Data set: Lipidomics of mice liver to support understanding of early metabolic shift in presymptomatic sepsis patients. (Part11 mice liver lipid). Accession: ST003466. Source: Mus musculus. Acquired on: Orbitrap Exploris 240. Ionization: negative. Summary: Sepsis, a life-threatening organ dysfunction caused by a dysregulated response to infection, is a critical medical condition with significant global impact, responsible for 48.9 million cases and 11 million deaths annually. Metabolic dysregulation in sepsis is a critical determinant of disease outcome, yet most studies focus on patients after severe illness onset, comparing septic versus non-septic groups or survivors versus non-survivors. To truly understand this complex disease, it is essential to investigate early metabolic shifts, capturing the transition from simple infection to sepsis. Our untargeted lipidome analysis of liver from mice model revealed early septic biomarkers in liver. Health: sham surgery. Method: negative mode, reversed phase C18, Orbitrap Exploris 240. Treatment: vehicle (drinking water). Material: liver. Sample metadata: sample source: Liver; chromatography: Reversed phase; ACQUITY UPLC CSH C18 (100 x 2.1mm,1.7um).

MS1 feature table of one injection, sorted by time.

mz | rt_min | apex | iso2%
657.137 | 3.45 | 1.0e6 | 46
641.105 | 3.45 | 4.6e5 | 42
203.087 | 3.45 | 3.1e5 | -
670.116 | 3.45 | 3.1e5 | -
795.089 | 3.45 | 3.0e5 | 40
589.070 | 3.45 | 2.9e5 | 36
699.105 | 3.45 | 2.9e5 | 100
740.077 | 3.45 | 2.8e5 | -
594.121 | 3.45 | 2.3e5 | -
683.133 | 3.45 | 2.1e5 | -
709.096 | 3.45 | 2.1e5 | -
778.083 | 3.45 | 1.8e5 | -
937.335 | 3.45 | 1.8e5 | 49
1277.184 | 3.45 | 1.7e5 | -
631.078 | 3.45 | 1.7e5 | 79
741.152 | 3.45 | 1.6e5 | -
769.032 | 3.45 | 1.5e5 | -
639.127 | 3.45 | 1.5e5 | -
756.054 | 3.46 | 7.0e5 | 55
711.069 | 3.46 | 6.2e5 | 47
595.099 | 3.46 | 5.9e5 | 42
759.002 | 3.46 | 3.1e5 | 87
721.964 | 3.46 | 1.7e5 | -
341.049 | 3.50 | 3.1e5 | -
785.090 | 3.51 | 5.8e5 | 47
741.062 | 3.52 | 9.2e5 | 48
671.098 | 3.52 | 5.6e5 | 56
707.076 | 3.52 | 4.3e5 | 83
689.974 | 3.56 | 3.3e5 | 96
700.002 | 3.56 | 2.6e5 | 63
695.130 | 3.56 | 1.8e5 | 46
744.047 | 3.56 | 1.4e5 | -
727.125 | 3.57 | 3.6e5 | -
653.081 | 3.57 | 2.6e5 | 40
256.955 | 3.60 | 6.6e5 | -
630.007 | 3.61 | 2.2e5 | 93
593.117 | 3.61 | 1.9e5 | 34
640.036 | 3.61 | 1.9e5 | 50
785.089 | 3.64 | 3.9e5 | 50
219.845 | 3.65 | 2.7e5 | -
207.837 | 3.65 | 1.8e5 | -
846.010 | 3.70 | 4.8e5 | -
828.097 | 3.71 | 1.4e6 | -
804.138 | 3.71 | 9.5e5 | -
1420.263 | 3.72 | 1.3e6 | -
1456.239 | 3.72 | 8.8e5 | -
812.102 | 3.72 | 7.2e5 | -
851.121 | 3.72 | 6.8e5 | -
813.104 | 3.72 | 6.0e5 | -
843.057 | 3.72 | 5.7e5 | -
434.872 | 3.72 | 3.4e5 | -
522.081 | 3.72 | 2.9e5 | -
1460.237 | 3.73 | 1.1e6 | 58
507.121 | 3.73 | 1.0e6 | -
763.156 | 3.73 | 9.5e5 | -
433.102 | 3.73 | 8.7e5 | -
844.058 | 3.73 | 7.9e5 | -
783.097 | 3.73 | 7.8e5 | -
827.061 | 3.73 | 7.8e5 | -
847.058 | 3.73 | 6.0e5 | -
431.104 | 3.73 | 6.0e5 | -
842.060 | 3.73 | 4.3e5 | -
373.045 | 3.73 | 3.8e5 | -
203.074 | 3.74 | 1.3e6 | -
299.044 | 3.74 | 1.2e6 | -
754.178 | 3.74 | 9.9e5 | -
317.072 | 3.74 | 9.6e5 | -
764.156 | 3.74 | 9.0e5 | -
730.094 | 3.74 | 8.3e5 | -
765.155 | 3.74 | 7.9e5 | -
709.169 | 3.74 | 7.7e5 | -
841.172 | 3.74 | 7.6e5 | -
829.057 | 3.74 | 7.4e5 | -
823.062 | 3.74 | 6.1e5 | 70
843.149 | 3.74 | 4.6e5 | -
854.055 | 3.74 | 4.5e5 | -
775.069 | 3.74 | 4.4e5 | -
461.115 | 3.74 | 4.1e5 | -
201.071 | 3.75 | 1.4e6 | -
1457.240 | 3.75 | 1.2e6 | 97
445.084 | 3.75 | 9.2e5 | -
868.129 | 3.75 | 8.8e5 | -
826.063 | 3.75 | 8.5e5 | -
710.169 | 3.75 | 7.9e5 | -
867.128 | 3.75 | 7.9e5 | -
227.495 | 3.75 | 6.3e5 | -
391.092 | 3.75 | 5.3e5 | -
857.056 | 3.75 | 4.1e5 | -
797.165 | 3.75 | 3.7e5 | -
849.123 | 3.76 | 1.0e6 | -
1424.262 | 3.76 | 8.6e5 | -
773.143 | 3.76 | 8.0e5 | -
771.146 | 3.76 | 5.0e5 | -
655.159 | 3.76 | 4.9e5 | -
565.108 | 3.78 | 9.6e5 | -
830.097 | 3.78 | 5.1e5 | -
645.130 | 3.79 | 1.3e6 | -
647.128 | 3.79 | 7.9e5 | 37
847.011 | 3.79 | 3.5e5 | -
844.013 | 3.79 | 3.2e5 | -
814.032 | 3.79 | 3.0e5 | -
717.125 | 3.79 | 2.7e5 | -
716.127 | 3.79 | 2.7e5 | -
822.062 | 3.80 | 6.0e5 | -
744.046 | 3.80 | 5.2e5 | 98
812.114 | 3.80 | 3.6e5 | -
754.076 | 3.80 | 3.6e5 | -
736.015 | 3.80 | 3.2e5 | -
868.050 | 3.80 | 3.0e5 | -
734.019 | 3.80 | 2.4e5 | -
816.155 | 3.80 | 1.7e5 | -
806.043 | 3.80 | 1.7e5 | -
294.885 | 3.81 | 1.9e5 | -
834.041 | 3.81 | 1.7e5 | -
845.013 | 3.83 | 1.6e5 | -
774.039 | 3.87 | 7.3e5 | 75
784.068 | 3.87 | 4.8e5 | -
748.145 | 3.87 | 3.3e5 | 47
505.051 | 3.87 | 1.5e5 | -
721.130 | 3.88 | 6.3e5 | -
723.124 | 3.88 | 6.0e5 | -
210.950 | 3.90 | 6.9e5 | -
785.089 | 3.90 | 6.0e5 | 58
493.242 | 3.90 | 3.5e5 | -
707.095 | 3.90 | 1.7e5 | 28
721.148 | 3.91 | 3.7e5 | -
256.955 | 3.92 | 6.7e5 | -
841.502 | 3.92 | 2.7e5 | -
299.002 | 3.92 | 2.7e5 | -
783.113 | 3.94 | 3.2e5 | -
831.094 | 3.95 | 9.6e5 | 49
839.990 | 3.95 | 1.7e5 | 97
444.106 | 4.00 | 3.0e5 | 99
412.192 | 4.00 | 2.1e5 | -
867.517 | 4.00 | 1.4e5 | -
803.105 | 4.01 | 1.2e6 | 68
671.097 | 4.01 | 3.9e5 | 53
495.221 | 4.01 | 1.9e5 | -
383.189 | 4.01 | 1.9e5 | -
711.148 | 4.01 | 1.7e5 | 77
731.066 | 4.02 | 1.3e6 | 53
748.147 | 4.02 | 9.5e5 | 52
641.107 | 4.02 | 8.4e5 | 49
784.069 | 4.02 | 6.9e5 | 48
505.051 | 4.02 | 5.9e5 | -
744.135 | 4.02 | 5.5e5 | 49
849.111 | 4.02 | 4.0e5 | 54
667.141 | 4.02 | 3.9e5 | -
685.151 | 4.02 | 3.9e5 | -
506.051 | 4.02 | 3.2e5 | -
668.141 | 4.02 | 3.1e5 | -
686.152 | 4.02 | 2.8e5 | 36
993.381 | 4.02 | 2.0e5 | 57
203.087 | 4.02 | 2.0e5 | -
507.049 | 4.02 | 2.0e5 | -
966.080 | 4.02 | 1.9e5 | 34
774.039 | 4.03 | 1.0e6 | 74
965.080 | 4.03 | 1.8e5 | -
817.502 | 4.04 | 1.0e6 | 19
221.025 | 4.04 | 3.2e5 | -
885.490 | 4.04 | 1.5e5 | -
903.152 | 4.08 | 3.8e5 | 62
655.159 | 4.09 | 9.8e5 | 39
646.131 | 4.09 | 1.7e5 | -
808.036 | 4.10 | 1.3e6 | 107
803.141 | 4.10 | 7.5e5 | 11
828.095 | 4.10 | 5.9e5 | 61
604.461 | 4.10 | 5.7e5 | 10
521.082 | 4.10 | 4.4e5 | 33
461.116 | 4.10 | 3.2e5 | -
831.043 | 4.10 | 2.2e5 | 98
841.072 | 4.10 | 1.7e5 | -
867.128 | 4.10 | 1.6e5 | 47
846.010 | 4.10 | 1.6e5 | 65
842.074 | 4.10 | 1.5e5 | -
431.032 | 4.11 | 7.0e5 | 25
719.149 | 4.11 | 5.5e5 | 72
593.122 | 4.11 | 2.6e5 | -
669.119 | 4.11 | 2.2e5 | -
773.143 | 4.11 | 1.6e5 | 32
670.120 | 4.11 | 1.5e5 | -
812.115 | 4.11 | 1.5e5 | 54
297.047 | 4.12 | 6.3e5 | -
723.147 | 4.12 | 1.9e5 | -
745.117 | 4.13 | 4.3e5 | 53
815.081 | 4.13 | 3.9e5 | 56
781.094 | 4.13 | 1.8e5 | 83
748.052 | 4.14 | 1.3e6 | 90
758.080 | 4.14 | 7.6e5 | 75
711.161 | 4.14 | 6.3e5 | 51
519.103 | 4.14 | 5.1e5 | -
738.023 | 4.14 | 3.8e5 | -
520.104 | 4.14 | 2.9e5 | 18
753.208 | 4.14 | 2.8e5 | 34
667.194 | 4.14 | 2.1e5 | 44
647.129 | 4.14 | 2.1e5 | 31
768.109 | 4.14 | 1.9e5 | 46
859.108 | 4.14 | 1.8e5 | 59
1271.339 | 4.14 | 1.7e5 | 109
706.110 | 4.14 | 1.5e5 | -
